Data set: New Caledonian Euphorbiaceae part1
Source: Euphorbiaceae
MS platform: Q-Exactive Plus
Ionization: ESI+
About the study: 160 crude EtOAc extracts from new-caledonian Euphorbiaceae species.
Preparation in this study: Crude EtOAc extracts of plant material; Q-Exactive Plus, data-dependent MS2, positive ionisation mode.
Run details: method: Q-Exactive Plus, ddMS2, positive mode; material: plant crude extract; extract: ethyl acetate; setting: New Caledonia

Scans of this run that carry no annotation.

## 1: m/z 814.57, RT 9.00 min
435.2534 3
447.2174 5
448.2192 2
461.2336 7
462.2372 6
507.2787 9
508.2791 4
534.2632 24
535.2704 100
536.2739 50
537.2779 6

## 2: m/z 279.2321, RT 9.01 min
55.0186 16
55.0549 15
57.0706 35
67.0549 86
69.0705 50
71.0861 11
79.0549 16
81.0704 100
83.0860 30
93.0703 38
95.0859 89
107.0858 35
109.1015 63
121.1012 35
123.1170 27
135.1169 27
153.1274 16
169.1220 14

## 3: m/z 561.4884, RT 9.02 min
55.0551 22
57.0707 27
67.0550 56
69.0707 47
71.0862 18
81.0706 100
83.0862 39
93.0705 24
95.0861 98
97.1017 30
107.0860 17
109.1017 50
119.0860 19
121.1015 27
123.1172 25
133.1015 13
135.1173 22
149.1329 14

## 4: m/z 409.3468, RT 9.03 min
55.0549 14
57.0706 12
69.0705 32
71.0862 9
81.0704 71
83.0860 79
93.0702 7
95.0859 13
97.1015 11
107.0495 13
107.0859 8
109.1014 13
121.1011 5
123.1169 7
135.1166 5
157.1012 5
173.0961 6
409.3463 100

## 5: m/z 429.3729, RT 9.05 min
57.0706 23
69.0705 9
71.0862 16
81.0704 8
83.0860 8
85.1018 10
95.0858 12
109.1013 9
149.0961 9
163.1117 18
164.0836 8
165.0911 100
166.0941 8
175.1120 7
177.0910 13
191.1064 16
205.1223 16
219.1375 5

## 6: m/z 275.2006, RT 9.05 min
67.0549 24
79.0548 24
81.0704 25
91.0546 32
93.0704 37
95.0858 31
105.0702 63
107.0859 31
119.0856 64
121.1014 23
131.0855 22
133.1012 83
145.1013 30
147.1167 48
149.0961 30
159.1169 22
163.1116 24
275.2004 100

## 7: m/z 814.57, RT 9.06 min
435.2536 3
447.2170 5
448.2218 3
461.2342 8
462.2370 5
507.2783 8
508.2790 5
534.2631 25
535.2703 100
536.2737 49
537.2776 5

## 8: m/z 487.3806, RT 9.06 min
55.0550 28
57.0706 54
69.0705 78
71.0862 39
83.0860 57
97.1015 39
149.0961 29
165.0910 100
177.0908 39
189.1273 42
191.1066 43
203.1069 48
203.1432 40
204.1147 56
205.1225 42
216.1144 25
217.1223 97
231.1380 75

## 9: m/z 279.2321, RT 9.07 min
55.0186 11
55.0551 14
57.0707 18
67.0550 68
69.0706 40
71.0864 12
79.0549 17
81.0706 100
83.0862 22
93.0705 31
95.0862 83
107.0861 24
109.1017 37
121.1016 27
123.1173 16
135.1170 22
149.0238 10
153.1276 11

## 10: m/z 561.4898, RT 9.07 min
55.0549 21
57.0706 16
67.0549 75
69.0705 39
79.0548 13
81.0704 100
83.0860 28
93.0703 21
95.0859 88
97.1015 25
107.0857 20
109.1015 44
119.0860 11
121.1012 20
123.1169 20
133.1010 13
135.1167 18
149.1323 10

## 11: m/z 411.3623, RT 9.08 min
57.0706 9
67.0550 5
69.0705 8
71.0862 5
81.0704 70
83.0861 7
85.1016 5
93.0703 7
95.0860 14
97.1016 5
107.0495 13
107.0859 7
109.1014 8
121.1017 6
135.1170 5
157.1013 12
163.1480 6
411.3622 100

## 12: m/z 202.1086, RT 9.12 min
68.0502 2
79.0296 5
93.0451 5
95.0607 3
119.0605 3
120.0556 16
121.0636 4
134.0715 4
161.0820 100
162.0862 6
179.0928 6
202.1087 12

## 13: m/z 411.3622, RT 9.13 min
57.0705 9
69.0704 11
71.0860 10
81.0703 78
83.0858 11
85.1015 6
93.0702 8
95.0858 18
97.1013 6
107.0493 13
107.0860 11
109.1017 9
121.1011 7
135.1165 9
157.1010 13
159.1165 7
163.1483 6
411.3620 100

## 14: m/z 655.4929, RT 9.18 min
60.0451 5
64.0327 4
64.0366 5
71.0861 4
74.0969 4
81.0704 18
83.0859 4
89.0600 4
95.0858 4
107.0858 4
109.1013 4
157.1013 4
189.0908 24
190.0945 5
282.2789 4
311.2940 10
411.3619 100
412.3652 21

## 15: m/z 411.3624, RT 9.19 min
57.0705 6
69.0704 7
71.0861 6
81.0704 67
83.0859 6
85.1015 6
93.0701 5
95.0858 13
97.1015 5
107.0494 12
107.0858 6
109.1014 7
135.1167 5
147.1165 4
157.1012 11
163.1478 5
393.3517 5
411.3621 100

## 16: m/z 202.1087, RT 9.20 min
68.0499 3
79.0296 5
93.0448 5
95.0602 2
119.0606 4
120.0557 15
121.0635 4
134.0713 4
161.0820 100
162.0869 5
179.0929 7
202.1088 11

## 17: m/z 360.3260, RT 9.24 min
300.2677 1
304.2614 3
342.3154 10
343.3183 2
360.3257 100

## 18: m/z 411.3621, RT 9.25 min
57.0706 6
69.0705 7
71.0861 8
81.0704 70
83.0860 4
85.1017 6
93.0703 5
95.0859 12
97.1016 4
107.0494 13
107.0857 6
109.1014 7
121.1011 5
135.1169 7
149.1324 4
157.1012 11
163.1481 4
411.3622 100

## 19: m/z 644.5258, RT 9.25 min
64.0357 4
64.0395 5
81.0704 11
95.0857 2
157.1011 2
411.3622 100
412.3654 23

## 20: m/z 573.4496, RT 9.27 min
57.0707 2
67.0548 3
81.0704 4
95.0859 3
96.9735 3
103.9287 3
122.1376 3
163.1110 2
184.9243 3
189.9197 3
244.0468 3
276.0770 3
290.2121 16
308.2218 100
309.2260 38
317.2090 36
573.4468 41

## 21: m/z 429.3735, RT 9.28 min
57.0706 17
69.0704 7
71.0861 13
81.0702 8
85.1016 6
95.0859 7
109.1015 6
149.0959 8
163.1115 16
164.0831 10
165.0910 100
166.0947 9
175.1117 6
177.0907 13
191.1065 12
205.1223 13
219.1378 5
311.2952 7

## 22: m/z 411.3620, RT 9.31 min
57.0706 9
69.0704 9
71.0861 8
81.0704 66
83.0861 7
85.1018 8
93.0703 6
95.0860 16
97.1015 5
107.0494 15
107.0856 7
109.1014 9
121.1016 6
135.1166 9
147.1168 5
157.1012 14
159.1169 5
411.3624 100

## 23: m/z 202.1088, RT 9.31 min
64.0338 6
68.0502 3
79.0296 4
93.0451 5
95.0608 2
119.0606 3
120.0559 15
121.0642 4
134.0714 3
161.0821 100
162.0868 5
175.0984 2
179.0925 5
202.1088 9

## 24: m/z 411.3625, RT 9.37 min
57.0705 9
67.0548 3
69.0704 10
71.0861 9
81.0704 72
83.0860 8
85.1016 7
95.0858 15
97.1015 7
107.0494 12
107.0859 10
109.1014 9
135.1169 8
145.1010 3
149.1325 7
157.1012 14
163.1479 6
411.3622 100

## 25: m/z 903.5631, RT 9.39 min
465.2285 14
466.2355 12
493.2598 16
494.2652 9
503.2446 66
504.2486 17
521.2559 36
522.2624 8
523.2308 8
537.2499 70
538.2574 100
539.2607 20
547.2344 23
565.2449 74
566.2480 17
581.2766 10
607.2546 17
625.2609 9

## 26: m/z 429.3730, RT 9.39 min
57.0706 20
69.0704 9
71.0862 14
81.0704 6
83.0860 7
85.1016 9
95.0860 6
109.1013 4
149.0964 9
163.1118 15
164.0831 12
165.0910 100
166.0945 3
175.1116 6
177.0915 11
191.1066 13
205.1223 16
311.2941 9

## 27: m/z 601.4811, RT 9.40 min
63.9744 16
81.0703 2
318.2410 2
319.2243 100
320.2285 12
345.2389 4
601.4811 39

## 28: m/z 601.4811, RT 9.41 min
81.0702 2
319.2244 100
320.2278 28
321.2368 5
601.4799 26

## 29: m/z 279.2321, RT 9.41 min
55.0550 8
57.0706 29
67.0549 91
69.0705 12
79.0546 8
81.0704 100
83.0860 10
93.0703 17
95.0860 90
107.0860 12
109.1015 63
121.1012 13
123.1172 26
127.1119 7
135.1169 12
137.1325 10
149.0233 10
169.1222 25

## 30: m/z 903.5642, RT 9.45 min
465.2288 12
466.2367 11
493.2614 15
494.2666 9
503.2447 71
504.2483 17
521.2556 41
522.2600 9
537.2504 70
538.2576 100
539.2617 18
547.2346 20
548.2399 8
565.2453 67
566.2486 18
581.2759 10
607.2557 13
625.2669 8
